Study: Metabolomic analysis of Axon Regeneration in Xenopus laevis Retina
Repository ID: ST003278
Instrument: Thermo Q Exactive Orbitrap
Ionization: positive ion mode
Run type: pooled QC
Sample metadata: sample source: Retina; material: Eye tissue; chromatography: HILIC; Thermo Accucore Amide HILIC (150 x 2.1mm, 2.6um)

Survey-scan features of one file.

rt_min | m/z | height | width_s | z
2.52 | 203.175 | 5.3e5 | 4 | -
2.52 | 111.092 | 5.2e5 | 4 | -
2.52 | 233.078 | 5.2e5 | 4 | -
2.52 | 322.295 | 5.1e5 | 4 | -
2.52 | 342.101 | 5.0e5 | 4 | -
2.52 | 119.086 | 4.9e5 | 4 | -
2.52 | 158.154 | 4.9e5 | 4 | -
2.52 | 195.149 | 4.8e5 | 4 | -
2.52 | 654.397 | 4.8e5 | 4 | 1
2.52 | 167.154 | 4.7e5 | 4 | -
2.52 | 116.107 | 4.7e5 | 4 | -
2.52 | 322.135 | 4.6e5 | 5 | -
2.52 | 522.319 | 4.6e5 | 5 | 1
2.52 | 173.078 | 4.6e5 | 4 | -
2.52 | 118.086 | 4.6e5 | 4 | -
2.52 | 338.260 | 4.5e5 | 4 | -
2.52 | 497.235 | 4.5e5 | 4 | -
2.52 | 481.261 | 4.4e5 | 5 | -
2.52 | 421.317 | 4.3e5 | 4 | -
2.52 | 173.107 | 4.2e5 | 4 | -
2.52 | 155.118 | 4.2e5 | 4 | -
2.52 | 537.339 | 4.2e5 | 4 | -
2.52 | 285.328 | 4.1e5 | 4 | -
2.52 | 132.003 | 4.1e5 | 6 | -
2.52 | 495.090 | 4.0e5 | 4 | 1
2.52 | 460.311 | 4.0e5 | 4 | -
2.52 | 429.372 | 4.0e5 | 4 | -
2.52 | 160.133 | 4.0e5 | 5 | -
2.52 | 449.287 | 4.0e5 | 4 | -
2.52 | 302.284 | 3.9e5 | 4 | -
2.52 | 244.190 | 3.9e5 | 4 | -
2.52 | 228.232 | 3.9e5 | 5 | -
2.52 | 271.151 | 3.9e5 | 8 | -
2.52 | 478.292 | 3.9e5 | 4 | 1
2.52 | 283.175 | 3.9e5 | 4 | -
2.52 | 564.358 | 3.8e5 | 6 | -
2.52 | 333.188 | 3.8e5 | 4 | -
2.52 | 393.285 | 3.8e5 | 4 | -
2.52 | 405.053 | 3.8e5 | 4 | -
2.52 | 172.169 | 3.8e5 | 5 | -
2.52 | 186.185 | 3.7e5 | 5 | -
2.52 | 144.138 | 3.7e5 | 4 | -
2.52 | 336.310 | 3.6e5 | 6 | -
2.52 | 708.488 | 3.6e5 | 4 | -
2.52 | 272.294 | 3.5e5 | 4 | -
2.52 | 527.274 | 3.5e5 | 5 | -
2.52 | 208.118 | 3.4e5 | 6 | -
2.52 | 377.214 | 3.4e5 | 8 | -
2.52 | 541.261 | 3.4e5 | 6 | -
2.52 | 303.141 | 3.4e5 | 4 | -
2.52 | 193.133 | 3.3e5 | 4 | -
2.52 | 608.384 | 3.3e5 | 4 | -
2.52 | 432.237 | 3.3e5 | 4 | -
2.52 | 511.085 | 3.3e5 | 4 | -
2.52 | 553.313 | 3.2e5 | 4 | -
2.52 | 336.274 | 3.2e5 | 4 | -
2.52 | 155.154 | 3.2e5 | 4 | -
2.52 | 242.248 | 3.2e5 | 3 | -
2.52 | 571.300 | 3.2e5 | 7 | -
2.52 | 391.193 | 3.2e5 | 5 | -
2.52 | 179.064 | 3.1e5 | 4 | -
2.52 | 581.365 | 3.1e5 | 5 | -
2.52 | 641.366 | 3.1e5 | 6 | -
2.52 | 350.326 | 3.0e5 | 6 | 1
2.52 | 698.423 | 3.0e5 | 5 | 1
2.52 | 376.357 | 3.0e5 | 4 | -
2.52 | 393.188 | 2.9e5 | 5 | -
2.52 | 349.329 | 2.9e5 | 4 | -
2.52 | 350.166 | 2.9e5 | 4 | -
2.52 | 148.097 | 2.8e5 | 4 | -
2.52 | 421.240 | 2.8e5 | 13 | -
2.52 | 259.115 | 2.7e5 | 8 | -
2.52 | 214.216 | 2.7e5 | 5 | -
2.52 | 174.185 | 2.7e5 | 4 | -
2.52 | 334.287 | 2.7e5 | 5 | -
2.52 | 200.201 | 2.6e5 | 5 | -
2.52 | 295.088 | 2.6e5 | 5 | -
2.52 | 342.263 | 2.6e5 | 4 | -
2.52 | 483.248 | 2.5e5 | 6 | -
2.52 | 91.054 | 2.5e5 | 3 | -
2.52 | 543.248 | 2.5e5 | 15 | -
2.52 | 291.216 | 2.5e5 | 4 | -
2.52 | 342.212 | 2.5e5 | 4 | -
2.52 | 326.217 | 2.5e5 | 4 | -
2.52 | 437.214 | 2.5e5 | 9 | -
2.52 | 752.514 | 2.5e5 | 4 | -
2.52 | 742.449 | 2.4e5 | 4 | -
2.52 | 224.185 | 2.4e5 | 5 | -
2.52 | 146.980 | 2.4e5 | 4 | -
2.52 | 400.305 | 2.4e5 | 4 | -
2.52 | 289.141 | 2.3e5 | 5 | -
2.52 | 141.102 | 2.3e5 | 4 | -
2.52 | 615.326 | 2.3e5 | 6 | -
2.52 | 675.326 | 2.3e5 | 5 | -
2.52 | 386.238 | 2.3e5 | 13 | -
2.52 | 347.130 | 2.3e5 | 4 | -
2.52 | 153.138 | 2.2e5 | 6 | -
2.52 | 452.321 | 2.2e5 | 5 | -
2.52 | 394.352 | 2.2e5 | 13 | -
2.52 | 438.378 | 2.2e5 | 4 | -
2.52 | 685.392 | 2.2e5 | 6 | -
2.52 | 71.082 | 2.2e5 | 4 | -
2.52 | 130.123 | 2.2e5 | 6 | -
2.52 | 403.193 | 2.1e5 | 4 | -
2.52 | 206.102 | 2.1e5 | 5 | -
2.52 | 525.288 | 2.1e5 | 5 | -
2.52 | 696.437 | 2.1e5 | 13 | -
2.52 | 546.399 | 2.1e5 | 4 | -
2.52 | 472.363 | 2.1e5 | 4 | -
2.52 | 602.374 | 2.0e5 | 4 | -
2.52 | 512.415 | 2.0e5 | 4 | -
2.52 | 536.364 | 2.0e5 | 5 | -
2.52 | 652.411 | 2.0e5 | 4 | -
2.52 | 280.300 | 2.0e5 | 5 | -
2.52 | 362.247 | 2.0e5 | 4 | -
2.52 | 558.348 | 1.9e5 | 4 | -
2.52 | 590.426 | 1.9e5 | 4 | -
2.52 | 482.404 | 1.9e5 | 4 | -
2.52 | 254.196 | 1.9e5 | 4 | -
2.52 | 354.284 | 1.9e5 | 4 | -
2.52 | 254.159 | 1.9e5 | 6 | -
2.52 | 479.095 | 1.9e5 | 14 | -
2.52 | 129.139 | 1.8e5 | 15 | -
2.52 | 380.336 | 1.8e5 | 4 | -
2.52 | 786.475 | 1.8e5 | 4 | -
2.52 | 355.124 | 1.8e5 | 4 | -
2.52 | 136.062 | 1.7e5 | 5 | -
2.52 | 424.363 | 1.7e5 | 5 | -
2.52 | 399.250 | 1.7e5 | 5 | -
2.52 | 202.180 | 1.7e5 | 6 | -
2.52 | 474.291 | 1.7e5 | 5 | -
2.52 | 403.082 | 1.7e5 | 3 | -
2.52 | 421.048 | 1.7e5 | 13 | -
2.52 | 502.373 | 1.7e5 | 5 | -
2.52 | 468.389 | 1.7e5 | 7 | -
2.52 | 646.400 | 1.7e5 | 7 | -
2.52 | 309.227 | 1.7e5 | 4 | -
2.52 | 570.457 | 1.7e5 | 13 | -
2.52 | 200.237 | 1.7e5 | 4 | -
2.52 | 708.510 | 1.6e5 | 8 | 1
2.52 | 564.889 | 1.6e5 | 3 | -
2.52 | 389.177 | 1.6e5 | 4 | -
2.52 | 340.257 | 1.6e5 | 5 | -
2.52 | 230.248 | 1.6e5 | 4 | -
2.52 | 139.050 | 1.6e5 | 5 | -
2.52 | 266.196 | 1.5e5 | 5 | -
2.52 | 417.208 | 1.5e5 | 16 | -
2.52 | 166.072 | 1.5e5 | 5 | -
2.52 | 378.197 | 1.5e5 | 6 | -
2.52 | 299.121 | 1.5e5 | 5 | -
2.52 | 462.349 | 1.5e5 | 4 | -
2.52 | 124.076 | 1.5e5 | 7 | -
2.52 | 454.373 | 1.5e5 | 6 | -
2.52 | 430.243 | 1.4e5 | 4 | -
2.52 | 336.243 | 1.4e5 | 4 | -
2.52 | 293.108 | 1.4e5 | 4 | -
2.52 | 460.254 | 1.4e5 | 5 | -
2.52 | 449.348 | 1.4e5 | 4 | -
2.52 | 210.133 | 1.4e5 | 4 | -
2.52 | 796.540 | 1.4e5 | 17 | -
2.52 | 634.451 | 1.4e5 | 13 | -
2.52 | 439.221 | 1.3e5 | 8 | -
2.52 | 462.297 | 1.3e5 | 6 | -
2.52 | 226.165 | 1.3e5 | 8 | -
2.52 | 144.102 | 1.3e5 | 7 | -
2.52 | 444.308 | 1.3e5 | 5 | -
2.52 | 366.321 | 1.2e5 | 5 | -
2.52 | 138.091 | 1.2e5 | 4 | -
2.52 | 458.347 | 1.2e5 | 10 | -
2.54 | 102.055 | 1.2e6 | 10 | -
2.54 | 136.050 | 2.7e5 | 18 | -
2.54 | 364.341 | 1.1e5 | 7 | -
2.56 | 114.066 | 8.3e4 | 24 | -
2.58 | 838.534 | 4.2e5 | 6 | -
2.61 | 328.320 | 1.5e5 | 15 | -
2.61 | 526.431 | 1.4e5 | 10 | -
2.61 | 130.086 | 1.1e5 | 13 | -
2.61 | 527.079 | 1.1e5 | 18 | -
2.61 | 678.477 | 1.1e5 | 14 | -
2.63 | 277.114 | 1.1e6 | 4 | 1
2.63 | 88.113 | 1.1e6 | 4 | -
2.63 | 105.111 | 1.1e6 | 4 | -
2.63 | 348.325 | 9.5e5 | 7 | 1
2.63 | 393.209 | 8.9e5 | 4 | -
2.63 | 312.362 | 8.2e5 | 7 | -
2.63 | 409.183 | 8.1e5 | 4 | -
2.63 | 326.377 | 7.8e5 | 7 | -
2.63 | 365.157 | 7.7e5 | 4 | -
2.63 | 233.201 | 7.2e5 | 7 | -
2.63 | 334.337 | 7.1e5 | 6 | -
2.63 | 132.102 | 6.4e5 | 4 | -
2.63 | 314.305 | 6.4e5 | 7 | -
2.63 | 318.279 | 6.4e5 | 4 | -
2.63 | 331.208 | 6.3e5 | 4 | -
2.63 | 279.084 | 6.1e5 | 4 | -
2.63 | 437.235 | 5.6e5 | 4 | -
2.63 | 321.130 | 5.4e5 | 4 | -
2.63 | 87.100 | 5.3e5 | 4 | -
2.63 | 312.289 | 5.2e5 | 4 | -
2.63 | 359.222 | 5.1e5 | 4 | -
